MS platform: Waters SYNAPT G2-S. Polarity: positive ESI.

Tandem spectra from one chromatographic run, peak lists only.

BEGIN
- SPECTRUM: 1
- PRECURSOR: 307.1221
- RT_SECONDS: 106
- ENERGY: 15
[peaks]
(122.074, 570)
(122.954, 505)
(125.043, 728)
(139.087, 553)
(174.056, 853)
(196.044, 553)
(233.060, 592)
(261.160, 1000)
(262.165, 505)
(272.182, 583)
END

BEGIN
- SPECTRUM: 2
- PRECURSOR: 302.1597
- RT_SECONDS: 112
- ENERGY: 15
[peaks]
(113.060, 476)
(127.040, 235)
(129.056, 328)
(130.064, 276)
(136.072, 240)
(137.060, 243)
(144.104, 442)
(162.089, 297)
(197.077, 239)
(302.160, 1000)
END

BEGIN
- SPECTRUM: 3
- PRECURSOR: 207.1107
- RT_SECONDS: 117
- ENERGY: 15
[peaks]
(121.065, 92)
(122.061, 81)
(132.045, 1000)
(135.068, 74)
(136.075, 74)
(160.040, 209)
(161.043, 71)
(164.109, 102)
(166.087, 83)
(207.110, 729)
END

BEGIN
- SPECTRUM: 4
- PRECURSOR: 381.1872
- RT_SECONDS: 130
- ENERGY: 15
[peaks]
(137.022, 266)
(148.041, 293)
(152.985, 262)
(163.063, 271)
(188.070, 559)
(206.084, 824)
(207.067, 402)
(207.099, 1000)
(209.117, 319)
(303.030, 249)
END

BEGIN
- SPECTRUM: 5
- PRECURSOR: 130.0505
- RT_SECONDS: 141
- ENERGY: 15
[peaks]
(105.070, 341)
(115.053, 263)
(119.077, 209)
(128.064, 388)
(130.052, 1000)
END

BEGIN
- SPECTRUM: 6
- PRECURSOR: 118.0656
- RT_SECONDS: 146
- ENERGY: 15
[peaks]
(101.972, 375)
(118.065, 1000)
END

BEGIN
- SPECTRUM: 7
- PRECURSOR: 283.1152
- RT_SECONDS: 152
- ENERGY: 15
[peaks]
(117.059, 187)
(123.043, 148)
(123.048, 193)
(130.052, 135)
(134.057, 213)
(134.095, 166)
(176.107, 202)
(194.120, 193)
(242.221, 156)
(283.115, 1000)
END

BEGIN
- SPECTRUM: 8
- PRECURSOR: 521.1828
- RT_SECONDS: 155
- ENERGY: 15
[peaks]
(203.070, 167)
(239.072, 78)
(284.170, 92)
(293.152, 86)
(299.062, 102)
(320.180, 80)
(345.152, 1000)
(345.201, 86)
(345.850, 76)
(346.157, 110)
END

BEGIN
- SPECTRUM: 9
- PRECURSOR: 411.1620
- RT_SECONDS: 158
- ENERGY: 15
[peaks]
(127.008, 58)
(153.022, 272)
(182.079, 50)
(234.113, 65)
(235.130, 1000)
(236.133, 197)
(237.831, 47)
(241.075, 451)
(374.047, 38)
(411.162, 43)
END

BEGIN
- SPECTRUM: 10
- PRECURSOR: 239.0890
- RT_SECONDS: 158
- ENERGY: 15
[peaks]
(117.069, 304)
(127.057, 453)
(128.109, 250)
(141.101, 292)
(144.081, 1000)
(153.023, 304)
(184.057, 304)
(200.936, 477)
(223.060, 250)
(239.089, 571)
END

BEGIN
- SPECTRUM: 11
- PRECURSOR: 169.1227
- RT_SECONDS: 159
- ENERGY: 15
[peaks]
(109.076, 396)
(115.015, 479)
(128.061, 417)
(130.064, 479)
(139.058, 792)
(141.072, 875)
(142.032, 417)
(143.085, 438)
(152.084, 583)
(156.095, 1000)
END

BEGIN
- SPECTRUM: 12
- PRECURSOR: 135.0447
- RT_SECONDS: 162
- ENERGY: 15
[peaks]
(107.046, 350)
(111.150, 1000)
(118.069, 411)
(118.074, 664)
(135.047, 750)
END

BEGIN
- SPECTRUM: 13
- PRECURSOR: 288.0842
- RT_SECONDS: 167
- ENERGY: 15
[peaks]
(115.054, 754)
(129.014, 705)
(133.981, 1000)
(157.037, 672)
(159.082, 918)
(174.098, 820)
(177.062, 574)
(224.096, 787)
(244.168, 558)
(255.117, 705)
END

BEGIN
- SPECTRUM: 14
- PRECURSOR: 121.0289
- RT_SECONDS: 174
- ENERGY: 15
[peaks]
(107.862, 143)
(107.951, 118)
(111.045, 102)
(113.129, 198)
(114.092, 102)
(115.920, 95)
(116.899, 85)
(121.029, 1000)
END

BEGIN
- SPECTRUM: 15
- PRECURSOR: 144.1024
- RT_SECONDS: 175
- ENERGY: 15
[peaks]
(105.070, 66)
(116.066, 108)
(117.056, 99)
(128.064, 221)
(144.104, 1000)
END

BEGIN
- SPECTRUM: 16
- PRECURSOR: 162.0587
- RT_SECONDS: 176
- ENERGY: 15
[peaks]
(115.053, 1000)
(118.045, 468)
(118.069, 530)
(121.064, 638)
(123.065, 416)
(133.030, 553)
(135.044, 404)
(136.082, 447)
(146.059, 426)
(148.076, 552)
END

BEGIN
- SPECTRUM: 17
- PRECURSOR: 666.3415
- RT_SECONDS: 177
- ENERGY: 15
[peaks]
(240.934, 436)
(397.190, 436)
(414.113, 554)
(451.210, 457)
(530.946, 443)
(599.137, 526)
(605.450, 450)
(627.835, 1000)
(628.074, 422)
(664.000, 436)
END

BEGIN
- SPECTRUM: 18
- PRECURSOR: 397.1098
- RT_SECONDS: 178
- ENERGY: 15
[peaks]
(137.058, 47)
(165.031, 68)
(194.066, 72)
(213.081, 55)
(221.079, 1000)
(222.084, 102)
(223.065, 90)
(226.032, 61)
(244.018, 52)
(259.010, 48)
END

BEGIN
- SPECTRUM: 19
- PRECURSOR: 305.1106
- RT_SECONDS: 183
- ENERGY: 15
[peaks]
(119.046, 619)
(121.101, 671)
(131.087, 684)
(147.013, 605)
(175.061, 645)
(183.076, 684)
(189.971, 1000)
(191.971, 592)
(215.974, 605)
(265.931, 487)
END

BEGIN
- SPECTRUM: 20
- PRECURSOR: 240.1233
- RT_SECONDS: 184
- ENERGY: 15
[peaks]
(113.100, 582)
(115.056, 945)
(120.044, 563)
(123.048, 618)
(127.024, 1000)
(131.088, 600)
(134.895, 636)
(159.068, 964)
(160.114, 582)
(160.996, 600)
END

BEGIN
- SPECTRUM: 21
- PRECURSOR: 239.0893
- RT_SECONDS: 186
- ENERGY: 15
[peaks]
(118.117, 576)
(119.052, 780)
(126.053, 678)
(151.908, 661)
(151.923, 1000)
(157.102, 576)
(159.016, 796)
(162.066, 593)
(172.098, 678)
(239.090, 734)
END

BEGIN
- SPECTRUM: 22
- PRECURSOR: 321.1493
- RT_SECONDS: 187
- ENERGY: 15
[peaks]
(106.065, 820)
(112.992, 660)
(114.970, 700)
(120.991, 760)
(133.985, 918)
(147.996, 800)
(165.023, 660)
(180.079, 1000)
(193.990, 879)
(218.808, 700)
END

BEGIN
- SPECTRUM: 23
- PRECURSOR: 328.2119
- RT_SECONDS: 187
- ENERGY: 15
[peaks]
(141.071, 488)
(162.092, 780)
(165.091, 1000)
(168.047, 634)
(169.023, 500)
(196.032, 500)
(209.878, 577)
(287.177, 463)
(311.202, 488)
(314.015, 695)
END

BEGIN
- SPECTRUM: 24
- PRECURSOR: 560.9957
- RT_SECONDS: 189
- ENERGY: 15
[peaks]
(147.911, 454)
(185.160, 571)
(191.208, 755)
(294.102, 536)
(321.330, 503)
(347.071, 820)
(497.776, 714)
(504.740, 543)
(528.075, 706)
(543.324, 1000)
END

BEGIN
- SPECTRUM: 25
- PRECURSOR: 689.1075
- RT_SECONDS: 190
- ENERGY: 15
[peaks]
(120.082, 660)
(136.075, 790)
(499.157, 786)
(640.069, 603)
(655.321, 771)
(663.284, 771)
(669.699, 1000)
(683.789, 840)
(684.110, 794)
(684.310, 731)
END

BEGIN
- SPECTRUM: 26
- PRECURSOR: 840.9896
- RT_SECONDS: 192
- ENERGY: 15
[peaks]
(309.085, 571)
(361.120, 540)
(447.935, 873)
(502.692, 714)
(513.858, 556)
(554.959, 540)
(568.324, 540)
(591.130, 619)
(776.394, 556)
(840.993, 1000)
END

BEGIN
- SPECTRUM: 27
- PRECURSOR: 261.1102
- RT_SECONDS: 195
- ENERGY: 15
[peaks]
(115.054, 740)
(128.065, 992)
(142.067, 794)
(142.078, 671)
(149.099, 781)
(154.042, 740)
(157.101, 986)
(159.119, 945)
(233.118, 891)
(243.137, 1000)
END

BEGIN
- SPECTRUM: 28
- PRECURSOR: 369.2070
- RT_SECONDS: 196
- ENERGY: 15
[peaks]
(133.099, 30)
(137.063, 45)
(150.013, 27)
(197.106, 40)
(213.007, 29)
(216.957, 26)
(225.953, 26)
(247.172, 38)
(248.176, 26)
(369.206, 1000)
END

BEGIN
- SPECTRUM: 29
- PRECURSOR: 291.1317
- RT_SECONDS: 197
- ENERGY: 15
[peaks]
(115.058, 277)
(119.087, 299)
(131.086, 211)
(145.100, 255)
(159.082, 202)
(165.147, 233)
(168.998, 253)
(172.993, 189)
(234.041, 202)
(291.131, 1000)
END

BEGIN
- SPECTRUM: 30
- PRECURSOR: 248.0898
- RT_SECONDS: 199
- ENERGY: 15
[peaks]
(132.904, 382)
(135.081, 284)
(149.096, 324)
(149.907, 1000)
(158.112, 266)
(167.918, 443)
(173.097, 386)
(186.104, 311)
(187.112, 226)
(206.152, 382)
END

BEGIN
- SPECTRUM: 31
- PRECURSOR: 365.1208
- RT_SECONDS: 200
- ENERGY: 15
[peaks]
(117.026, 284)
(134.092, 248)
(159.116, 354)
(169.078, 277)
(189.098, 270)
(191.103, 1000)
(212.071, 298)
(218.059, 248)
(240.105, 262)
(349.201, 298)
END

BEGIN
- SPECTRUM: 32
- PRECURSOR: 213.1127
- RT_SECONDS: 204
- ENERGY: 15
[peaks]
(115.057, 1000)
(128.066, 600)
(145.070, 571)
(147.046, 625)
(149.115, 482)
(159.081, 857)
(172.078, 607)
(174.006, 518)
(192.840, 768)
(199.113, 661)
END

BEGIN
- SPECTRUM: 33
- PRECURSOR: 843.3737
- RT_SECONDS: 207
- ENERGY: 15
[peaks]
(311.100, 89)
(720.675, 55)
(764.405, 71)
(780.346, 54)
(783.127, 67)
(804.096, 54)
(825.366, 55)
(832.624, 99)
(838.871, 69)
(843.372, 1000)
END

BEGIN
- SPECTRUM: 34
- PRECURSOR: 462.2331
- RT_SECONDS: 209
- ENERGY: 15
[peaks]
(144.103, 88)
(152.945, 38)
(203.072, 34)
(227.123, 54)
(227.130, 44)
(278.079, 36)
(286.202, 1000)
(287.207, 168)
(348.006, 43)
(462.236, 203)
END

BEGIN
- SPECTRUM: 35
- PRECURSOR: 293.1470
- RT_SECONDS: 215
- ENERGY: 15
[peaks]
(104.053, 655)
(122.039, 691)
(163.043, 1000)
(165.112, 655)
(192.089, 855)
(226.066, 673)
(227.886, 818)
(247.062, 745)
(251.208, 891)
(293.151, 606)
END

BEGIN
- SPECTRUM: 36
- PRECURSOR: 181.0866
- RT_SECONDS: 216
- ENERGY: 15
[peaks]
(110.060, 511)
(113.963, 467)
(128.061, 711)
(134.073, 733)
(136.021, 444)
(136.990, 422)
(139.040, 355)
(153.072, 1000)
(179.020, 311)
(181.089, 600)
END

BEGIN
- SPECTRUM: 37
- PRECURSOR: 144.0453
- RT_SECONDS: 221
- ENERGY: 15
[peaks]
(102.057, 590)
(105.073, 951)
(115.053, 748)
(115.058, 498)
(116.051, 705)
(116.057, 727)
(117.054, 902)
(130.067, 1000)
(130.075, 360)
(144.045, 918)
END

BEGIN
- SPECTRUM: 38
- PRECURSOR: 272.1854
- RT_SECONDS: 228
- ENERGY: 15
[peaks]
(117.071, 778)
(132.903, 741)
(145.066, 602)
(154.080, 847)
(159.115, 667)
(159.120, 903)
(183.080, 681)
(193.918, 1000)
(199.117, 758)
(231.060, 708)
END

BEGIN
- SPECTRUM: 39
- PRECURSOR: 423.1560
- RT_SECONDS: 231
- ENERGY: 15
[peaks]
(152.979, 98)
(156.029, 100)
(179.014, 128)
(247.134, 387)
(249.117, 103)
(312.128, 103)
(316.029, 100)
(355.837, 113)
(405.153, 138)
(423.162, 1000)
END

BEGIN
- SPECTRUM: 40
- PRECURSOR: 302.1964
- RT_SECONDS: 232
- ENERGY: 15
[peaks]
(126.971, 908)
(131.049, 566)
(147.033, 592)
(153.070, 1000)
(162.057, 605)
(209.872, 645)
(226.964, 579)
(245.131, 710)
(256.061, 566)
(302.200, 619)
END

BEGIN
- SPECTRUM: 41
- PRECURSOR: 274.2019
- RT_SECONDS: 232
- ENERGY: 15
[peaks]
(111.984, 183)
(132.907, 208)
(151.923, 350)
(153.021, 225)
(162.069, 305)
(166.065, 193)
(167.055, 188)
(184.075, 188)
(229.083, 1000)
(229.876, 213)
END

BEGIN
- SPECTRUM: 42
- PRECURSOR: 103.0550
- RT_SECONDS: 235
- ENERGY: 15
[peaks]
(103.057, 1000)
END

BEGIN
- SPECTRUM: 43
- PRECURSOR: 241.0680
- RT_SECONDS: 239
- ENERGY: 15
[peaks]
(103.056, 414)
(109.091, 805)
(145.067, 322)
(163.043, 379)
(170.074, 357)
(171.098, 552)
(172.085, 896)
(173.088, 333)
(191.245, 379)
(198.067, 1000)
END

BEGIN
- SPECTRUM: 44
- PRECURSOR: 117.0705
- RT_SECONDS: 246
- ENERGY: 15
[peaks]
(115.055, 1000)
(117.068, 458)
END

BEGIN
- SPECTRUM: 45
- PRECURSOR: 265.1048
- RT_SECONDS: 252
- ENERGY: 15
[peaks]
(117.071, 387)
(153.021, 813)
(165.021, 214)
(165.066, 229)
(179.040, 192)
(191.040, 222)
(209.048, 1000)
(227.058, 231)
(227.065, 407)
(261.210, 218)
END

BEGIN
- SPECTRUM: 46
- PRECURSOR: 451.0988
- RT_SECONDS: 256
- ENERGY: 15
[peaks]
(117.073, 103)
(145.100, 122)
(157.033, 139)
(191.108, 236)
(229.054, 882)
(230.056, 141)
(257.048, 636)
(275.056, 164)
(275.161, 796)
(317.069, 1000)
END

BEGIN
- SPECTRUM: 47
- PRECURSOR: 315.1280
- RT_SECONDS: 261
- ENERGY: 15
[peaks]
(118.074, 175)
(121.899, 130)
(136.044, 104)
(171.081, 107)
(209.120, 154)
(241.158, 136)
(280.026, 133)
(294.942, 184)
(297.128, 127)
(315.127, 1000)
END

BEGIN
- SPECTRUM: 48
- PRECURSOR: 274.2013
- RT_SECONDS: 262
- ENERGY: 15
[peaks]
(130.065, 857)
(131.107, 532)
(133.913, 662)
(137.049, 571)
(149.905, 1000)
(165.910, 480)
(166.942, 792)
(167.920, 480)
(180.081, 766)
(232.030, 506)
END

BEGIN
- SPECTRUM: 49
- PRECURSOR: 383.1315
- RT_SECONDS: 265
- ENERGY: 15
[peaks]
(131.085, 409)
(147.999, 357)
(160.120, 387)
(196.043, 553)
(196.986, 689)
(267.069, 361)
(280.979, 329)
(281.092, 633)
(315.125, 1000)
(348.830, 425)
END

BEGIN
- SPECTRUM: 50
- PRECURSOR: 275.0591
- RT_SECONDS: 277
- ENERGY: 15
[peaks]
(102.926, 237)
(132.905, 354)
(133.912, 1000)
(145.982, 219)
(149.907, 903)
(149.920, 244)
(173.050, 533)
(174.015, 231)
(201.042, 236)
(201.047, 251)
END

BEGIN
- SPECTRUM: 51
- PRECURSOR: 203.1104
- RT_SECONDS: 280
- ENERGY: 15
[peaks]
(101.941, 305)
(107.047, 573)
(117.069, 1000)
(118.975, 484)
(141.912, 448)
(142.143, 323)
(147.986, 299)
(159.112, 501)
(160.181, 409)
(170.144, 430)
END

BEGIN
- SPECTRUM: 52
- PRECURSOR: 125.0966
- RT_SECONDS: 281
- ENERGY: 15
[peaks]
(124.089, 700)
(124.673, 1000)
END

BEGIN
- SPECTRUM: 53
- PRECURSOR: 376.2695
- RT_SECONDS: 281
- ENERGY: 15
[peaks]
(117.070, 732)
(128.053, 1000)
(131.084, 750)
(165.997, 552)
(184.039, 732)
(186.077, 589)
(189.162, 625)
(191.106, 803)
(257.093, 554)
(276.027, 857)
END

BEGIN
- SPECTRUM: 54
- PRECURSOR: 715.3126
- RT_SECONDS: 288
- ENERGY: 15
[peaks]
(202.960, 93)
(223.270, 169)
(301.920, 82)
(319.141, 80)
(369.144, 256)
(369.151, 1000)
(370.154, 428)
(413.112, 91)
(576.721, 78)
(599.660, 120)
END

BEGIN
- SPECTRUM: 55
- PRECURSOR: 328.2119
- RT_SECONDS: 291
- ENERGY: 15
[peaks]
(136.033, 233)
(169.106, 159)
(187.137, 173)
(191.013, 152)
(209.875, 766)
(227.883, 431)
(236.959, 180)
(249.077, 152)
(254.076, 166)
(328.212, 1000)
END

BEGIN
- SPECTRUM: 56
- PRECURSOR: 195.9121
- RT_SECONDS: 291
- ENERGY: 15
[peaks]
(103.056, 407)
(109.078, 525)
(113.963, 542)
(114.936, 441)
(121.063, 373)
(128.061, 1000)
(155.084, 475)
(165.069, 576)
(176.905, 424)
(181.072, 644)
END

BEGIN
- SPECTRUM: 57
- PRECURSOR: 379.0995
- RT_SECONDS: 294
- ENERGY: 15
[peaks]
(125.940, 750)
(177.128, 1000)
(184.209, 632)
(195.118, 691)
(237.164, 618)
(292.683, 603)
(310.221, 662)
(323.866, 868)
(340.780, 632)
(346.809, 691)
END

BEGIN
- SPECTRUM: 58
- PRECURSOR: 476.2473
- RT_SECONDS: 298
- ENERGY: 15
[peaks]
(168.085, 419)
(170.097, 419)
(183.116, 622)
(227.143, 378)
(236.076, 1000)
(273.128, 608)
(273.188, 459)
(287.198, 527)
(319.819, 514)
(371.064, 824)
END

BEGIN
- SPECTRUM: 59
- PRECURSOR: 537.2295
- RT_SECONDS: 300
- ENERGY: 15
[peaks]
(157.106, 76)
(248.138, 91)
(343.187, 354)
(361.200, 1000)
(362.199, 370)
(363.214, 94)
(392.114, 112)
(408.079, 105)
(523.824, 75)
(537.224, 66)
END

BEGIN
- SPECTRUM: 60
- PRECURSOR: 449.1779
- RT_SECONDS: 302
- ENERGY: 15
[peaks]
(123.044, 25)
(123.048, 22)
(138.092, 20)
(149.063, 17)
(276.160, 317)
(277.163, 47)
(318.004, 22)
(404.320, 19)
(418.761, 14)
(449.177, 1000)
END
